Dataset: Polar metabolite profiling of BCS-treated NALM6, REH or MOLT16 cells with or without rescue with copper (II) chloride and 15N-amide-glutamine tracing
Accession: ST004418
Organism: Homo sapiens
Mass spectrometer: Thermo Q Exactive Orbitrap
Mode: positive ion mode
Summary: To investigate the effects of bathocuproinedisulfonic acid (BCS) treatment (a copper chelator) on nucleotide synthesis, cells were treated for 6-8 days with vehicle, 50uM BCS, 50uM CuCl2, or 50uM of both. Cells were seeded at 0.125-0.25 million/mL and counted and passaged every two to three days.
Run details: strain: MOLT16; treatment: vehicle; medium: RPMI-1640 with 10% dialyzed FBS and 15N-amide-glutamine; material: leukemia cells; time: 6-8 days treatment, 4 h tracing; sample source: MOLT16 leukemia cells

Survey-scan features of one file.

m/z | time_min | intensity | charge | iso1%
680.475 | 1.72 | 7.9e5 | 1 | 54
538.521 | 1.72 | 7.8e5 | 1 | 44
781.588 | 1.72 | 5.9e5 | - | -
676.297 | 1.72 | 5.7e5 | 1 | 38
88.288 | 1.72 | 4.6e5 | - | -
880.585 | 1.72 | 4.2e5 | 1 | 64
882.598 | 1.72 | 3.8e5 | - | -
691.309 | 1.72 | 3.6e5 | - | -
84.284 | 1.72 | 3.5e5 | - | -
90.177 | 1.72 | 3.1e5 | - | -
930.605 | 1.72 | 3.0e5 | 1 | 59
520.509 | 1.72 | 2.9e5 | - | -
722.507 | 1.72 | 2.9e5 | - | -
87.510 | 1.72 | 2.6e5 | - | -
786.521 | 1.72 | 1.9e5 | - | -
864.640 | 1.72 | 1.6e5 | - | -
885.543 | 1.72 | 1.2e5 | - | -
854.563 | 1.74 | 8.1e5 | 1 | 50
654.330 | 1.74 | 7.2e5 | 1 | 48
779.572 | 1.74 | 7.1e5 | - | -
684.198 | 1.74 | 6.6e5 | 1 | 57
81.505 | 1.74 | 5.2e5 | - | -
658.290 | 1.74 | 5.1e5 | - | -
87.063 | 1.74 | 4.3e5 | - | -
85.394 | 1.74 | 3.4e5 | - | -
672.270 | 1.74 | 3.4e5 | - | -
447.346 | 1.74 | 3.1e5 | - | -
84.731 | 1.74 | 3.0e5 | - | -
536.505 | 1.74 | 2.7e5 | 1 | 40
82.955 | 1.74 | 2.7e5 | - | -
610.180 | 1.74 | 2.4e5 | - | -
730.570 | 1.74 | 2.3e5 | - | -
436.341 | 1.74 | 2.3e5 | - | -
646.254 | 1.74 | 2.2e5 | - | -
87.735 | 1.74 | 2.1e5 | - | -
83.617 | 1.74 | 2.0e5 | - | -
526.362 | 1.74 | 2.0e5 | - | -
648.626 | 1.74 | 1.9e5 | - | -
85.505 | 1.74 | 1.6e5 | - | -
92.733 | 1.74 | 1.5e5 | - | -
85.398 | 1.77 | 8.8e5 | - | -
856.578 | 1.77 | 7.9e5 | 1 | 53
90.066 | 1.77 | 7.0e5 | - | -
740.520 | 1.77 | 6.8e5 | 1 | 45
84.507 | 1.77 | 6.2e5 | - | -
89.842 | 1.77 | 5.5e5 | - | -
449.336 | 1.77 | 4.8e5 | - | -
758.215 | 1.77 | 4.7e5 | 1 | 58
87.623 | 1.77 | 4.4e5 | - | -
88.513 | 1.77 | 4.1e5 | - | -
87.175 | 1.77 | 3.1e5 | - | -
862.622 | 1.77 | 3.1e5 | - | -
700.568 | 1.77 | 3.0e5 | - | -
420.318 | 1.77 | 3.0e5 | - | -
742.571 | 1.77 | 2.7e5 | - | -
80.502 | 1.77 | 2.7e5 | - | -
89.953 | 1.77 | 2.7e5 | - | -
87.398 | 1.77 | 2.2e5 | - | -
824.611 | 1.77 | 2.1e5 | 1 | 57
88.624 | 1.77 | 2.0e5 | - | -
637.303 | 1.77 | 1.9e5 | - | -
88.065 | 1.77 | 1.9e5 | - | -
850.660 | 1.77 | 1.7e5 | - | -
223.064 | 1.77 | 1.6e5 | - | -
688.261 | 1.77 | 1.6e5 | - | -
83.393 | 1.77 | 1.6e5 | - | -
691.541 | 1.77 | 1.5e5 | - | -
81.617 | 1.77 | 1.2e5 | - | -
86.951 | 1.79 | 8.8e5 | - | -
774.630 | 1.79 | 7.7e5 | 1 | 49
87.399 | 1.79 | 7.6e5 | - | -
858.593 | 1.79 | 6.4e5 | 1 | 72
772.542 | 1.79 | 5.9e5 | 1 | 45
84.285 | 1.79 | 5.2e5 | - | -
706.570 | 1.79 | 3.9e5 | 1 | 54
87.511 | 1.79 | 3.9e5 | - | -
804.549 | 1.79 | 3.5e5 | 1 | 57
81.393 | 1.79 | 2.8e5 | - | -
822.596 | 1.79 | 2.4e5 | 1 | 63
716.519 | 1.79 | 2.3e5 | - | -
82.951 | 1.79 | 2.2e5 | - | -
712.524 | 1.79 | 2.2e5 | - | -
85.397 | 1.79 | 2.1e5 | - | -
351.242 | 1.79 | 1.9e5 | - | -
468.389 | 1.79 | 1.6e5 | - | -
392.253 | 1.79 | 1.5e5 | - | -
83.067 | 1.79 | 1.5e5 | - | -
744.551 | 1.82 | 9.4e5 | 1 | 52
384.771 | 1.82 | 9.0e5 | 2 | 39
336.325 | 1.82 | 6.7e5 | - | -
338.341 | 1.82 | 5.8e5 | - | -
81.505 | 1.82 | 5.7e5 | - | -
466.175 | 1.82 | 5.2e5 | - | -
190.050 | 1.82 | 4.6e5 | - | -
79.841 | 1.82 | 4.5e5 | - | -
800.610 | 1.82 | 4.2e5 | 1 | 63
87.063 | 1.82 | 4.2e5 | - | -
738.539 | 1.82 | 3.6e5 | 1 | 66
81.618 | 1.82 | 3.4e5 | - | -
764.553 | 1.82 | 3.2e5 | - | -
184.070 | 1.82 | 3.0e5 | - | -
78.174 | 1.82 | 3.0e5 | - | -
740.555 | 1.82 | 2.9e5 | - | -
813.678 | 1.82 | 2.9e5 | - | -
576.410 | 1.82 | 2.8e5 | - | -
796.540 | 1.82 | 2.7e5 | - | -
378.967 | 1.82 | 2.7e5 | - | -
820.582 | 1.82 | 2.5e5 | - | -
532.385 | 1.82 | 2.5e5 | - | -
702.536 | 1.82 | 2.4e5 | - | -
764.517 | 1.82 | 2.2e5 | 1 | 63
883.603 | 1.82 | 2.2e5 | 1 | 81
79.952 | 1.82 | 2.1e5 | - | -
806.600 | 1.82 | 2.0e5 | - | -
708.485 | 1.82 | 1.9e5 | - | -
678.501 | 1.82 | 1.8e5 | - | -
424.362 | 1.82 | 1.3e5 | - | -
184.074 | 1.84 | 9.5e5 | - | -
399.249 | 1.84 | 8.7e5 | 1 | 28
692.554 | 1.84 | 8.7e5 | 1 | 44
716.555 | 1.84 | 8.3e5 | 1 | 54
702.562 | 1.84 | 5.6e5 | - | -
312.325 | 1.84 | 5.4e5 | - | -
754.529 | 1.84 | 5.1e5 | 1 | 50
401.340 | 1.84 | 4.8e5 | 1 | 27
352.159 | 1.84 | 4.4e5 | - | -
704.517 | 1.84 | 4.1e5 | 1 | 67
150.027 | 1.84 | 4.0e5 | - | -
771.563 | 1.84 | 3.3e5 | - | -
354.335 | 1.84 | 3.3e5 | - | -
742.534 | 1.84 | 2.5e5 | - | -
449.148 | 1.84 | 2.4e5 | - | -
502.041 | 1.84 | 2.3e5 | - | -
488.358 | 1.84 | 2.2e5 | - | -
86.950 | 1.84 | 2.2e5 | - | -
743.575 | 1.84 | 2.0e5 | - | -
295.225 | 1.84 | 1.9e5 | - | -
694.533 | 1.84 | 1.7e5 | - | -
81.729 | 1.84 | 1.7e5 | - | -
78.503 | 1.84 | 1.5e5 | - | -
457.303 | 1.84 | 1.5e5 | - | -
512.416 | 1.84 | 1.4e5 | - | -
650.437 | 1.84 | 1.4e5 | - | -
728.519 | 1.86 | 8.4e5 | 1 | 53
352.320 | 1.86 | 7.7e5 | 1 | 18
406.999 | 1.86 | 5.4e5 | - | -
719.539 | 1.86 | 5.3e5 | - | -
870.990 | 1.86 | 4.9e5 | 1 | 47
866.034 | 1.86 | 3.0e5 | - | -
620.433 | 1.86 | 2.8e5 | - | -
401.206 | 1.86 | 2.8e5 | - | -
690.537 | 1.86 | 2.8e5 | - | -
342.189 | 1.86 | 2.8e5 | - | -
425.010 | 1.86 | 2.6e5 | - | -
256.850 | 1.86 | 2.4e5 | - | -
267.195 | 1.86 | 2.4e5 | - | -
664.526 | 1.86 | 1.7e5 | - | -
227.201 | 1.86 | 1.6e5 | - | -
190.145 | 1.86 | 1.3e5 | - | -
329.004 | 1.89 | 5.6e5 | - | -
327.007 | 1.89 | 5.3e5 | - | -
689.554 | 1.89 | 4.4e5 | - | -
237.112 | 1.89 | 3.8e5 | - | -
209.117 | 1.89 | 3.4e5 | - | -
369.237 | 1.89 | 3.3e5 | - | -
269.210 | 1.89 | 3.1e5 | - | -
78.174 | 1.89 | 2.9e5 | - | -
752.515 | 1.89 | 2.9e5 | - | -
293.174 | 1.89 | 2.8e5 | - | -
421.316 | 1.89 | 2.5e5 | - | -
269.174 | 1.89 | 2.5e5 | - | -
207.174 | 1.89 | 2.3e5 | - | -
502.244 | 1.89 | 2.2e5 | - | -
729.587 | 1.89 | 2.2e5 | - | -
331.001 | 1.89 | 2.1e5 | - | -
205.086 | 1.89 | 2.0e5 | - | -
291.252 | 1.89 | 2.0e5 | - | -
554.286 | 1.89 | 1.9e5 | - | -
322.294 | 1.89 | 1.9e5 | - | -
299.160 | 1.89 | 1.9e5 | - | -
337.328 | 1.89 | 1.7e5 | - | -
237.185 | 1.89 | 1.7e5 | - | -
151.097 | 1.89 | 1.6e5 | - | -
295.189 | 1.91 | 5.5e5 | - | -
530.289 | 1.91 | 5.5e5 | 1 | 35
675.538 | 1.91 | 4.1e5 | - | -
193.123 | 1.91 | 3.1e5 | - | -
255.122 | 1.91 | 2.9e5 | - | -
556.302 | 1.91 | 2.8e5 | - | -
125.000 | 1.91 | 2.6e5 | - | -
453.368 | 1.91 | 2.4e5 | - | -
731.603 | 1.91 | 2.4e5 | - | -
277.199 | 1.91 | 1.9e5 | - | -
447.995 | 1.91 | 1.8e5 | - | -
253.216 | 1.91 | 1.7e5 | - | -
225.185 | 1.91 | 1.7e5 | - | -
271.226 | 1.91 | 1.6e5 | - | -
572.334 | 1.91 | 1.6e5 | - | -
137.096 | 1.91 | 1.3e5 | - | -
221.117 | 1.94 | 5.1e5 | - | -
